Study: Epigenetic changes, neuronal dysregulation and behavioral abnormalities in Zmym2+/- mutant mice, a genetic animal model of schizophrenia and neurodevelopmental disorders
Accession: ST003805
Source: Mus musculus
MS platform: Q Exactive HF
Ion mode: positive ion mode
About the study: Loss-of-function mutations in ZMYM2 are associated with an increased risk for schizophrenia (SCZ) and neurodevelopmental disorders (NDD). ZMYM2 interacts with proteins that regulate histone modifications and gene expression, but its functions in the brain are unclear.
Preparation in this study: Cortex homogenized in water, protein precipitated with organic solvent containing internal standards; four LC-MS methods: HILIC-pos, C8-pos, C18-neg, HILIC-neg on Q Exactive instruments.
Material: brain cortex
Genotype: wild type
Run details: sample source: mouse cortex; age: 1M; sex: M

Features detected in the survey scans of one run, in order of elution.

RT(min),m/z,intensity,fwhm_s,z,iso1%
3.04,437.374,9.0e5,12,1,28
3.04,196.170,1.3e6,4,-,-
3.04,158.027,3.0e5,1,-,-
3.05,114.067,5.6e5,2,-,-
3.05,123.092,5.7e5,2,1,8
3.07,198.186,2.3e6,4,-,-
3.07,237.170,2.3e6,5,-,-
3.07,125.091,6.0e5,4,1,3
3.07,202.108,3.5e5,7,-,-
3.08,74.097,3.3e5,2,-,-
3.08,158.027,2.9e5,3,-,-
3.09,125.071,1.0e6,12,-,-
3.09,123.092,5.8e5,1,1,9
3.09,782.650,2.6e5,13,-,-
3.10,113.035,1.7e6,3,-,-
3.10,179.128,1.0e6,4,-,-
3.10,166.098,8.0e5,12,-,-
3.11,123.092,5.8e5,2,-,-
3.11,216.086,3.1e5,35,-,-
3.11,198.186,2.3e6,2,-,-
3.11,237.170,2.2e6,2,1,13
3.11,125.071,1.0e6,2,-,-
3.11,114.067,5.9e5,3,-,-
3.11,202.108,3.7e5,3,-,-
3.12,196.170,1.3e6,5,-,-
3.12,166.098,8.2e5,23,-,-
3.13,100.076,2.6e6,6,-,-
3.13,113.035,2.5e6,2,-,-
3.13,86.060,2.6e5,8,-,-
3.13,237.170,2.3e6,4,-,-
3.15,158.027,3.2e5,15,1,10
3.15,100.076,2.3e6,1,-,-
3.15,728.604,8.0e5,11,1,47
3.15,123.092,5.9e5,4,1,9
3.15,242.100,3.2e5,22,-,-
3.15,220.123,2.6e5,7,-,-
3.18,198.186,2.4e6,4,-,-
3.18,125.071,1.0e6,4,-,-
3.18,103.075,3.4e5,22,-,-
3.18,299.233,3.4e5,14,1,20
3.18,100.076,2.4e6,6,-,-
3.18,196.155,3.4e5,7,-,-
3.18,127.051,2.8e5,12,-,-
3.19,245.077,1.1e6,6,-,-
3.20,198.186,2.2e6,2,-,-
3.22,221.121,2.8e6,7,-,-
3.22,202.108,3.8e5,3,-,-
3.22,223.154,9.5e5,8,-,-
3.23,196.155,3.8e5,5,-,-
3.23,74.097,3.3e5,1,-,-
3.24,245.077,1.6e6,3,-,-
3.24,125.071,1.0e6,3,-,-
3.25,179.128,1.7e6,18,-,-
3.26,202.108,3.2e5,4,-,-
3.26,245.077,1.5e6,1,-,-
3.27,100.076,2.6e6,3,-,-
3.27,198.185,2.3e6,5,-,-
3.28,125.071,1.0e6,2,-,-
3.28,123.092,6.0e5,6,1,8
3.29,223.154,1.5e6,4,-,-
3.29,74.097,3.0e5,6,1,6
3.30,196.155,3.5e5,8,-,-
3.30,125.071,1.0e6,1,-,-
3.34,245.077,1.7e6,5,-,-
3.34,240.181,2.7e5,37,-,-
3.37,100.076,2.7e6,7,-,-
3.37,123.092,6.1e5,3,-,-
3.37,114.067,5.9e5,21,-,-
3.37,245.077,1.9e6,4,1,11
3.38,198.186,2.3e6,11,1,14
3.39,196.170,1.4e6,11,-,-
3.39,497.132,4.2e5,8,1,19
3.39,140.107,2.6e5,9,-,-
3.40,318.135,4.7e5,13,-,-
3.41,125.091,5.8e5,6,-,-
3.41,74.097,3.2e5,14,-,-
3.41,125.071,1.1e6,6,-,-
3.46,123.092,6.2e5,4,-,-
3.46,125.071,1.0e6,1,-,-
3.49,198.185,2.2e6,3,-,-
3.49,196.170,1.2e6,3,-,-
3.49,266.104,7.0e5,9,1,10
3.49,123.092,6.4e5,9,1,8
3.49,158.027,3.1e5,14,-,-
3.49,246.114,3.0e5,9,1,10
3.49,86.060,2.8e5,7,-,-
3.50,125.071,1.1e6,2,-,-
3.51,165.112,9.3e5,3,-,-
3.52,100.076,2.5e6,3,-,-
3.54,100.076,2.6e6,1,-,-
3.54,165.112,1.3e6,1,-,-
3.54,208.064,3.4e5,13,1,8
3.54,140.107,2.8e5,18,-,-
3.54,125.071,1.1e6,3,-,-
3.54,192.069,4.4e5,13,1,8
3.54,250.988,4.3e5,27,-,-
3.55,196.170,1.2e6,6,-,-
3.56,198.185,2.3e6,6,-,-
3.56,209.139,4.3e5,4,-,-
3.58,86.060,2.7e5,2,-,-
3.58,224.157,7.9e5,10,1,9
3.58,182.139,4.9e5,4,-,-
3.58,113.035,2.2e6,3,-,-
3.62,113.035,2.0e6,2,-,-
3.62,182.139,5.9e5,2,-,-
3.62,165.112,2.2e6,6,-,-
3.62,173.098,2.8e5,14,-,-
3.62,125.071,1.0e6,4,-,-
3.63,100.076,2.1e6,1,-,-
3.65,224.157,7.0e5,6,-,-
3.65,113.035,1.6e6,4,-,-
3.66,198.185,2.1e6,2,-,-
3.66,196.170,1.2e6,2,-,-
3.66,125.071,1.0e6,2,-,-
3.66,281.196,7.5e5,5,-,-
3.66,100.076,2.5e6,2,-,-
3.66,147.102,4.3e5,20,-,-
3.67,114.067,5.4e5,10,-,-
3.67,207.124,2.6e5,27,-,-
3.68,257.222,7.8e5,14,-,-
3.69,165.112,2.4e6,4,1,7
3.69,281.196,9.2e5,2,-,-
3.70,182.139,6.8e5,12,1,8
3.72,100.076,2.5e6,2,-,-
3.72,165.112,2.5e6,5,-,-
3.72,198.185,2.0e6,6,-,-
3.72,153.041,1.5e6,2,-,-
3.72,196.170,1.2e6,6,-,-
3.72,89.060,4.9e5,17,-,-
3.73,113.035,1.1e6,5,-,-
3.73,125.071,9.8e5,6,-,-
3.73,114.092,5.6e5,15,-,-
3.74,100.076,2.4e6,2,-,-
3.76,100.076,2.4e6,3,-,-
3.76,281.196,1.2e6,4,-,-
3.76,123.092,6.1e5,14,-,-
3.78,159.051,9.1e5,10,-,-
3.78,193.088,3.5e5,5,-,-
3.78,116.046,2.8e5,14,-,-
3.79,166.098,8.8e5,9,-,-
3.81,125.071,8.7e5,3,-,-
3.84,198.185,1.9e6,3,-,-
3.84,196.170,1.1e6,3,-,-
3.85,298.222,5.5e5,20,-,-
3.85,193.088,5.5e5,2,-,-
3.85,114.067,4.9e5,1,-,-
3.86,281.196,1.4e6,11,1,13
3.86,196.170,1.1e6,1,-,-
3.86,113.035,8.1e5,9,-,-
3.86,100.076,2.3e6,3,-,-
3.86,198.185,2.1e6,3,-,-
3.86,247.092,5.5e5,16,-,-
3.86,115.051,4.8e5,14,-,-
3.86,338.050,4.8e5,13,-,-
3.86,132.102,2.8e5,22,-,-
3.89,80.049,3.4e5,2,-,-
3.89,446.054,3.0e5,12,-,-
3.89,192.092,2.7e5,6,-,-
3.90,414.121,1.1e6,6,1,10
3.90,193.088,1.1e6,5,-,-
3.90,309.151,9.8e5,5,-,-
3.90,409.184,3.4e5,6,-,-
3.90,410.180,3.4e5,7,-,-
3.90,513.158,2.8e5,5,-,-
3.90,444.057,2.7e5,12,-,-
3.90,713.067,5.6e5,12,-,-
3.90,715.064,4.7e5,11,-,-
3.90,340.047,4.2e5,13,-,-
3.90,709.072,3.0e5,11,-,-
3.90,100.076,2.4e6,3,-,-
3.90,198.185,2.0e6,2,-,-
3.90,196.170,1.2e6,2,-,-
3.91,310.147,2.0e6,6,-,-
3.91,308.132,1.7e6,7,1,11
3.91,210.114,1.7e6,4,1,6
3.91,208.099,1.4e6,6,1,7
3.91,307.135,9.9e5,6,-,-
3.91,413.125,8.3e5,5,-,-
3.91,209.118,5.1e5,6,-,-
3.91,293.121,4.6e5,5,-,-
3.91,228.196,3.9e5,28,1,25
3.91,275.106,3.8e5,8,-,-
3.91,514.154,2.8e5,6,-,-
3.91,412.105,2.6e5,4,-,-
3.92,711.069,5.4e5,12,-,-
3.92,717.061,3.3e5,11,-,-
3.92,154.038,2.8e5,8,-,-
3.92,314.088,1.8e6,6,1,6
3.92,313.091,9.8e5,4,-,-
3.92,207.102,3.6e5,6,-,-
3.93,80.049,6.1e5,2,-,-
3.94,176.055,3.2e5,3,-,-
3.94,154.044,9.5e5,8,-,-
3.94,359.254,4.5e5,8,-,-
3.94,399.347,3.6e5,6,-,-
3.94,79.042,7.7e5,4,-,-
3.95,100.076,2.3e6,4,-,-
3.95,80.049,8.6e5,2,-,-
3.95,114.066,6.7e5,16,-,-
3.95,206.102,6.7e5,8,-,-
